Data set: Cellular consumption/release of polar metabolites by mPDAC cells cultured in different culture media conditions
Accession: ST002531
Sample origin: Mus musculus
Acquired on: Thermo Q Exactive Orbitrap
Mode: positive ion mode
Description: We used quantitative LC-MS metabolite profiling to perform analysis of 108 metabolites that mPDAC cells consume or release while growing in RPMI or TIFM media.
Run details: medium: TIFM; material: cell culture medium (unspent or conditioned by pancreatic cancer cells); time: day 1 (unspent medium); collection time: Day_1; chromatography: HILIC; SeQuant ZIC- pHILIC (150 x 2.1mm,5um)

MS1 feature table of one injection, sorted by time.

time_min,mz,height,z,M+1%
10.47,106.087,4.4e5,-,-
10.47,184.128,3.7e5,-,-
10.47,176.484,3.2e5,-,-
10.47,164.093,3.2e5,-,-
10.47,92.482,3.1e5,-,-
10.47,149.338,3.0e5,-,-
10.47,214.060,3.0e5,-,-
10.47,87.603,2.0e5,-,-
10.49,153.071,1.0e6,-,-
10.49,88.058,8.4e5,-,-
10.49,364.166,4.9e5,-,-
10.49,357.220,4.6e5,-,-
10.49,108.151,3.1e5,-,-
10.49,192.025,2.9e5,-,-
10.49,387.192,2.8e5,-,-
10.49,153.060,2.7e5,-,-
10.51,204.105,6.7e5,-,-
10.51,183.121,5.4e5,-,-
10.51,70.065,5.1e5,-,-
10.51,206.124,3.7e5,-,-
10.51,235.022,2.5e5,-,-
10.51,245.195,2.4e5,-,-
10.53,296.157,3.2e5,-,-
10.53,133.098,3.0e5,-,-
10.53,76.076,1.7e5,-,-
10.55,74.097,6.6e5,-,-
10.55,167.094,2.7e5,-,-
10.55,176.081,2.0e5,-,-
10.55,74.079,1.9e5,-,-
10.55,152.945,1.4e5,-,-
10.57,148.080,7.3e5,-,-
10.57,296.213,3.6e5,-,-
10.57,130.107,2.6e5,-,-
10.57,151.090,1.7e5,-,-
10.59,130.087,2.6e5,-,-
10.59,123.041,2.3e5,-,-
10.59,132.083,2.2e5,-,-
10.59,87.044,2.2e5,-,-
10.59,165.114,2.0e5,-,-
10.59,176.483,1.1e5,-,-
10.59,74.240,8.6e4,-,-
10.61,144.066,8.3e5,-,-
10.61,182.023,6.3e5,-,-
10.61,150.086,4.8e5,-,-
10.61,176.113,4.0e5,-,-
10.61,161.075,2.6e5,-,-
10.61,76.031,2.5e5,-,-
10.61,438.071,2.0e5,-,-
10.61,167.082,1.6e5,-,-
10.61,195.122,1.5e5,-,-
10.61,415.213,1.4e5,-,-
10.63,179.085,4.3e5,-,-
10.63,88.040,3.8e5,-,-
10.63,162.613,3.4e5,-,-
10.63,290.137,2.8e5,-,-
10.63,185.093,2.4e5,-,-
10.63,199.181,2.2e5,-,-
10.63,341.056,1.7e5,-,-
10.63,200.165,1.2e5,-,-
10.63,98.072,8.6e4,-,-
10.65,91.050,6.2e5,-,-
10.65,178.009,5.1e5,-,-
10.65,120.048,4.2e5,-,-
10.65,175.072,3.4e5,-,-
10.65,140.063,3.1e5,-,-
10.65,116.035,2.7e5,-,-
10.65,337.042,1.6e5,-,-
10.65,160.097,1.3e5,-,-
10.65,116.025,1.2e5,-,-
10.65,168.123,1.1e5,-,-
10.67,191.111,2.5e5,-,-
10.67,238.181,2.3e5,-,-
10.67,185.129,2.0e5,-,-
10.67,154.045,1.6e5,-,-
10.67,753.778,1.6e5,-,-
10.67,139.056,1.6e5,-,-
10.67,215.095,1.2e5,-,-
10.69,553.850,1.8e5,-,-
10.71,148.080,5.5e5,-,-
10.71,400.245,1.8e5,-,-
10.73,300.188,7.2e5,-,-
10.73,192.033,2.5e5,-,-
10.73,127.087,2.5e5,-,-
10.73,166.108,2.4e5,-,-
10.75,283.154,2.2e5,-,-
10.75,258.139,1.6e5,-,-
10.75,201.666,1.4e5,-,-
10.77,321.151,7.6e5,-,-
10.77,423.080,3.1e5,-,-
10.77,178.092,2.6e5,-,-
10.77,237.997,1.7e5,-,-
10.77,130.865,1.5e5,-,-
10.77,384.588,1.4e5,-,-
10.77,86.420,1.3e5,-,-
10.77,85.227,1.1e5,-,-
10.77,237.137,9.9e4,-,-
10.79,234.078,9.2e5,-,-
10.79,109.124,6.9e5,-,-
10.79,104.134,6.8e5,-,-
10.79,424.008,5.4e5,-,-
